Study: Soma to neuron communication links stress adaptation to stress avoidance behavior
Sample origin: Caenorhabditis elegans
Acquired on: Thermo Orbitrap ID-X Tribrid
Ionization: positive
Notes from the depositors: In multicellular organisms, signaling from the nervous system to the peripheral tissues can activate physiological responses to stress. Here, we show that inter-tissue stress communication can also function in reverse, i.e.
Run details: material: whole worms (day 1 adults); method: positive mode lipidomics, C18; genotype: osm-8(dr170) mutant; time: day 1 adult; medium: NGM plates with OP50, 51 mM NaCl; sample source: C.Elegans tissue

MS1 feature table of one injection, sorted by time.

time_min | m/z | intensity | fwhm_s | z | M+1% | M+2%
3.61 | 497.4238 | 1.1e5 | 9 | - | - | -
3.64 | 604.3609 | 8.0e5 | 9 | 1 | 30 | -
3.64 | 712.4148 | 5.6e5 | 11 | 2 | 87 | -
3.64 | 447.3104 | 5.3e5 | 6 | - | - | -
3.64 | 868.5334 | 4.6e5 | 32 | 1 | 60 | -
3.64 | 658.5101 | 2.0e5 | 40 | - | - | -
3.64 | 456.4048 | 1.9e5 | 44 | - | - | -
3.64 | 892.5322 | 1.8e5 | 53 | - | - | -
3.64 | 872.5292 | 1.8e5 | 37 | - | - | -
3.64 | 397.3313 | 1.7e5 | 47 | - | - | -
3.64 | 654.3982 | 1.6e5 | 8 | - | - | -
3.64 | 894.5484 | 1.5e5 | 46 | - | - | -
3.64 | 466.4256 | 1.3e5 | 14 | - | - | -
3.64 | 644.4944 | 1.2e5 | 26 | - | - | -
3.64 | 528.4259 | 1.1e5 | 11 | - | - | -
3.66 | 844.5411 | 6.9e5 | 8 | 2 | 91 | -
3.66 | 674.4392 | 6.0e5 | 11 | 1 | 41 | -
3.66 | 563.3643 | 5.5e5 | 6 | 3 | 111 | -
3.66 | 886.5440 | 4.0e5 | 32 | 1 | 50 | -
3.66 | 619.7465 | 3.0e5 | 9 | 3 | 120 | -
3.66 | 929.1156 | 2.7e5 | 11 | 2 | 121 | -
3.66 | 379.3207 | 2.2e5 | 37 | - | - | -
3.66 | 408.3684 | 2.0e5 | 58 | - | - | -
3.66 | 337.3101 | 2.0e5 | 23 | - | - | -
3.66 | 630.3763 | 1.8e5 | 17 | - | - | -
3.66 | 405.5244 | 1.7e5 | 11 | - | - | -
3.66 | 661.4273 | 1.7e5 | 12 | - | - | -
3.66 | 527.4345 | 1.5e5 | 38 | - | - | -
3.66 | 948.5447 | 1.5e5 | 21 | - | - | -
3.66 | 465.3123 | 1.5e5 | 9 | - | - | -
3.66 | 600.4683 | 1.4e5 | 87 | - | - | -
3.66 | 860.5276 | 1.4e5 | 32 | - | - | -
3.66 | 351.3257 | 1.3e5 | 43 | - | - | -
3.66 | 540.4622 | 1.3e5 | 43 | - | - | -
3.66 | 472.3998 | 1.3e5 | 32 | - | - | -
3.66 | 349.3102 | 1.3e5 | 30 | - | - | -
3.66 | 724.4559 | 1.3e5 | 9 | - | - | -
3.66 | 732.4450 | 1.3e5 | 30 | - | - | -
3.66 | 831.5220 | 1.2e5 | 35 | - | - | -
3.66 | 432.3319 | 1.1e5 | 20 | - | - | -
3.69 | 871.5526 | 3.0e5 | 56 | - | - | -
3.69 | 420.3320 | 2.0e5 | 8 | - | - | -
3.69 | 885.5318 | 1.7e5 | 30 | - | - | -
3.69 | 932.5495 | 1.7e5 | 20 | - | - | -
3.69 | 566.3449 | 1.6e5 | 9 | - | - | -
3.69 | 784.4758 | 1.5e5 | 26 | - | - | -
3.69 | 874.5446 | 1.5e5 | 27 | - | - | -
3.69 | 872.5061 | 1.4e5 | 9 | - | - | -
3.69 | 253.2163 | 1.2e5 | 9 | - | - | -
3.69 | 526.4465 | 1.2e5 | 52 | - | - | -
3.69 | 802.4867 | 1.2e5 | 35 | - | - | -
3.69 | 875.5261 | 1.1e5 | 18 | - | - | -
3.69 | 660.3871 | 1.0e5 | 18 | - | - | -
3.71 | 311.2945 | 4.8e5 | 70 | 1 | 24 | -
3.71 | 288.2534 | 4.1e5 | 44 | - | - | -
3.71 | 902.5389 | 3.6e5 | 32 | - | - | -
3.71 | 850.5228 | 3.3e5 | 18 | 1 | 66 | -
3.71 | 812.5076 | 3.1e5 | 24 | 1 | 56 | -
3.71 | 438.3939 | 2.8e5 | 17 | - | - | -
3.71 | 772.4757 | 2.6e5 | 8 | - | - | -
3.71 | 758.4600 | 2.5e5 | 11 | - | - | -
3.71 | 636.4251 | 2.4e5 | 15 | 1 | 45 | -
3.71 | 706.4286 | 2.4e5 | 17 | - | - | -
3.71 | 716.3563 | 2.2e5 | 6 | - | - | -
3.71 | 904.5540 | 1.7e5 | 40 | - | - | -
3.71 | 570.4730 | 1.4e5 | 24 | - | - | -
3.71 | 514.4467 | 1.4e5 | 43 | - | - | -
3.71 | 615.4871 | 1.4e5 | 24 | - | - | -
3.71 | 373.2714 | 1.2e5 | 11 | - | - | -
3.71 | 391.3418 | 1.2e5 | 24 | - | - | -
3.71 | 278.1598 | 1.1e5 | 224 | - | - | -
3.71 | 524.4672 | 1.1e5 | 37 | - | - | -
3.71 | 437.3625 | 1.1e5 | 17 | - | - | -
3.71 | 370.3680 | 9.6e4 | 30 | - | - | -
3.74 | 659.2875 | 8.6e5 | 8 | 1 | 41 | -
3.74 | 517.3847 | 7.7e5 | 8 | 1 | 33 | -
3.74 | 351.2895 | 7.5e5 | 15 | 1 | 27 | -
3.74 | 695.3585 | 6.6e5 | 8 | 1 | 45 | -
3.74 | 399.3106 | 5.2e5 | 8 | - | - | -
3.74 | 315.2319 | 4.8e5 | 6 | - | - | -
3.74 | 502.3738 | 4.3e5 | 8 | - | - | -
3.74 | 710.3946 | 3.9e5 | 6 | - | - | -
3.74 | 546.4367 | 2.8e5 | 8 | - | - | -
3.74 | 832.5340 | 2.4e5 | 40 | - | - | -
3.74 | 368.3160 | 2.1e5 | 12 | - | - | -
3.74 | 800.5071 | 2.0e5 | 35 | - | - | -
3.74 | 353.3051 | 1.9e5 | 47 | - | - | -
3.74 | 842.5178 | 1.7e5 | 44 | - | - | -
3.74 | 500.4310 | 1.6e5 | 49 | - | - | -
3.74 | 914.5391 | 1.5e5 | 18 | - | - | -
3.74 | 862.5438 | 1.3e5 | 29 | - | - | -
3.74 | 571.4608 | 1.2e5 | 41 | - | - | -
3.76 | 622.4090 | 8.2e5 | 8 | - | - | -
3.76 | 396.3474 | 4.2e5 | 15 | 1 | 26 | -
3.76 | 428.3371 | 2.5e5 | 6 | - | - | -
3.76 | 484.4361 | 1.9e5 | 62 | - | - | -
3.76 | 452.4097 | 1.7e5 | 9 | - | - | -
3.76 | 588.3774 | 1.5e5 | 9 | - | - | -
3.76 | 283.2269 | 1.5e5 | 18 | - | - | -
3.76 | 412.3786 | 1.5e5 | 20 | - | - | -
3.76 | 846.5130 | 1.4e5 | 64 | - | - | -
3.76 | 774.4672 | 1.4e5 | 11 | 2 | 118 | -
3.76 | 367.3207 | 1.3e5 | 34 | - | - | -
3.76 | 490.2647 | 9.3e4 | 24 | - | - | -
3.79 | 283.2632 | 7.8e5 | 8 | - | - | -
3.79 | 315.2530 | 7.8e5 | 8 | - | - | -
3.79 | 303.2319 | 6.7e5 | 8 | - | - | -
3.79 | 638.4028 | 5.7e5 | 6 | - | - | -
3.79 | 722.4603 | 4.0e5 | 8 | - | - | -
3.79 | 365.2663 | 3.9e5 | 6 | - | - | -
3.79 | 736.4758 | 3.9e5 | 8 | - | - | -
3.79 | 265.2526 | 3.4e5 | 6 | - | - | -
3.79 | 492.3684 | 3.1e5 | 6 | - | - | -
3.79 | 916.5550 | 2.7e5 | 40 | 1 | 50 | -
3.79 | 321.2425 | 2.3e5 | 8 | - | - | -
3.79 | 882.0622 | 2.2e5 | 9 | - | - | -
3.79 | 363.2378 | 2.0e5 | 9 | - | - | -
3.79 | 293.2840 | 1.6e5 | 9 | - | - | -
3.79 | 512.4305 | 1.4e5 | 21 | - | - | -
3.79 | 703.4373 | 1.2e5 | 9 | - | - | -
3.79 | 762.4545 | 1.1e5 | 26 | - | - | -
3.79 | 409.3313 | 1.0e5 | 14 | - | - | -
3.82 | 558.3530 | 6.1e5 | 6 | - | - | -
3.82 | 356.3523 | 4.7e5 | 11 | 1 | 26 | -
3.82 | 698.4390 | 4.0e5 | 17 | 1 | 42 | -
3.82 | 592.3604 | 3.6e5 | 9 | 1 | 28 | -
3.82 | 732.4817 | 2.7e5 | 6 | - | - | -
3.82 | 728.4500 | 1.7e5 | 26 | - | - | -
3.82 | 484.3998 | 1.6e5 | 40 | - | - | -
3.82 | 325.3101 | 1.5e5 | 12 | - | - | -
3.82 | 682.4361 | 1.3e5 | 9 | - | - | -
3.82 | 486.4155 | 1.3e5 | 30 | - | - | -
3.84 | 335.2217 | 8.3e5 | 8 | - | - | -
3.84 | 688.4548 | 7.7e5 | 9 | 1 | 48 | -
3.84 | 427.5989 | 2.5e5 | 8 | - | - | -
3.84 | 644.3922 | 2.4e5 | 14 | - | - | -
3.84 | 656.3904 | 2.0e5 | 15 | - | - | -
3.84 | 718.4653 | 2.0e5 | 33 | - | - | -
3.84 | 876.5391 | 1.7e5 | 32 | 1 | 78 | -
3.84 | 744.4809 | 1.7e5 | 29 | - | - | -
3.84 | 672.5256 | 1.5e5 | 21 | - | - | -
3.84 | 841.5422 | 1.5e5 | 41 | - | - | -
3.84 | 816.5027 | 1.1e5 | 26 | - | - | -
3.87 | 730.4657 | 5.6e5 | 8 | 1 | 45 | -
3.87 | 407.2556 | 5.5e5 | 8 | - | - | -
3.87 | 354.3368 | 5.5e5 | 9 | 1 | 20 | -
3.87 | 692.4495 | 4.5e5 | 6 | - | - | -
3.87 | 470.3243 | 3.7e5 | 6 | - | - | -
3.87 | 428.3735 | 2.8e5 | 11 | - | - | -
3.87 | 650.4400 | 2.4e5 | 11 | - | - | -
3.87 | 826.5233 | 2.4e5 | 47 | 1 | 64 | -
3.87 | 626.0537 | 2.2e5 | 11 | 3 | 118 | -
3.87 | 898.5443 | 1.9e5 | 24 | - | - | -
3.87 | 370.2541 | 1.7e5 | 6 | - | - | -
3.87 | 788.5073 | 1.7e5 | 15 | - | - | -
3.87 | 482.4203 | 1.6e5 | 44 | - | - | -
3.87 | 706.4659 | 1.6e5 | 12 | - | - | -
3.87 | 802.5230 | 1.3e5 | 43 | - | - | -
3.87 | 556.4572 | 9.3e4 | 21 | - | - | -
3.89 | 838.5229 | 3.3e5 | 15 | 1 | 69 | -
3.89 | 704.4498 | 3.3e5 | 21 | - | - | -
3.89 | 299.2581 | 3.0e5 | 11 | - | - | -
3.89 | 577.3609 | 2.9e5 | 6 | - | - | -
3.89 | 856.5339 | 2.9e5 | 41 | 1 | 52 | -
3.89 | 797.4892 | 2.8e5 | 9 | - | - | -
3.89 | 592.7148 | 2.0e5 | 12 | 3 | 79 | -
3.89 | 423.3832 | 2.0e5 | 56 | - | - | -
3.89 | 900.5596 | 2.0e5 | 30 | 1 | 50 | -
3.89 | 682.7702 | 2.0e5 | 11 | - | - | -
3.89 | 694.4287 | 1.9e5 | 12 | - | - | -
3.89 | 973.1423 | 1.6e5 | 17 | 2 | 90 | -
3.89 | 415.2116 | 1.4e5 | 117 | - | - | -
3.89 | 526.4832 | 1.1e5 | 47 | - | - | -
3.92 | 1069.6819 | 5.6e5 | 8 | - | - | -
3.92 | 444.4048 | 4.8e5 | 8 | - | - | -
3.92 | 938.5766 | 4.3e5 | 11 | 2 | 91 | -
3.92 | 888.5671 | 3.1e5 | 14 | 2 | 85 | -
3.92 | 664.4562 | 2.5e5 | 8 | - | - | -
3.92 | 535.8458 | 2.1e5 | 6 | - | - | -
3.92 | 628.4995 | 1.9e5 | 53 | - | - | -
3.92 | 636.3870 | 1.6e5 | 14 | - | - | -
3.92 | 270.2792 | 1.5e5 | 9 | - | - | -
3.92 | 569.6714 | 1.5e5 | 12 | 3 | 94 | -
3.92 | 1023.1505 | 1.3e5 | 11 | 2 | 123 | -
3.92 | 354.3448 | 1.3e5 | 59 | - | - | -
3.92 | 498.4154 | 1.3e5 | 56 | - | - | -
3.92 | 794.4973 | 1.1e5 | 33 | - | - | -
3.92 | 890.5737 | 9.8e4 | 14 | - | - | -
3.94 | 828.5387 | 4.7e5 | 43 | 1 | 52 | -
3.94 | 854.0032 | 4.7e5 | 12 | 2 | 90 | -
3.94 | 858.5501 | 2.0e5 | 40 | - | - | -
3.94 | 531.2742 | 1.8e5 | 12 | - | - | -
3.94 | 790.5231 | 1.4e5 | 44 | - | - | -
3.94 | 834.5506 | 1.1e5 | 9 | - | - | -
3.94 | 365.3413 | 1.1e5 | 23 | - | - | -
3.94 | 470.4202 | 1.0e5 | 15 | - | - | -
3.94 | 818.5545 | 1.0e5 | 17 | - | - | -
3.94 | 593.3838 | 9.3e4 | 11 | - | - | -
3.97 | 714.4718 | 4.4e5 | 15 | 1 | 37 | -
3.97 | 657.7570 | 3.5e5 | 6 | - | - | -
